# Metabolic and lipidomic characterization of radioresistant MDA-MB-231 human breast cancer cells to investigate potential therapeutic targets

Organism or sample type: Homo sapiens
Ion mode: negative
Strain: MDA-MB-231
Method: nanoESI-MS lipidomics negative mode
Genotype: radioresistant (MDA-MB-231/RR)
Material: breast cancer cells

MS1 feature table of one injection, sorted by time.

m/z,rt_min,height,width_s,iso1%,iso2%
569.2,1.78,3.5e3,8,-,-
1069.4,1.78,3.5e3,11,-,-
638.0,1.78,3.3e3,13,-,-
1064.9,1.78,3.3e3,5,-,-
1086.5,1.78,3.1e3,13,-,-
886.3,1.78,3.0e3,1,-,-
748.5,1.78,6.4e3,4,-,-
887.6,1.78,6.1e3,11,-,-
539.3,1.78,4.5e3,1,-,-
591.1,1.78,3.7e3,4,-,-
637.1,1.78,3.6e3,11,-,-
610.8,1.79,7.2e3,6,-,-
593.4,1.79,4.8e3,2,-,-
1088.3,1.79,3.8e3,3,56,-
618.3,1.79,3.7e3,5,-,-
1086.4,1.79,3.5e3,5,86,-
716.5,1.79,3.4e3,5,-,-
844.5,1.79,3.2e3,6,-,-
818.4,1.79,7.3e3,8,-,-
632.0,1.79,5.1e3,7,-,-
776.5,1.79,4.5e3,8,-,-
775.5,1.79,3.5e3,4,-,-
549.6,1.79,3.2e3,3,-,-
865.5,1.79,3.0e3,1,-,-
582.9,1.79,6.8e3,3,-,-
539.1,1.79,5.1e3,12,-,-
762.3,1.79,4.0e3,8,-,-
641.8,1.79,3.5e3,12,-,-
626.3,1.79,3.5e3,6,-,-
844.4,1.79,3.4e3,6,-,-
549.3,1.79,3.3e3,5,-,-
635.3,1.79,2.9e3,5,-,-
590.1,1.79,5.8e3,5,-,-
552.2,1.79,5.1e3,3,39,-
757.9,1.79,5.0e3,2,-,-
1067.5,1.79,4.9e3,5,-,-
509.1,1.79,4.2e3,6,-,-
807.0,1.79,5.9e3,7,-,-
594.8,1.79,5.2e3,1,-,-
790.8,1.79,5.1e3,2,-,-
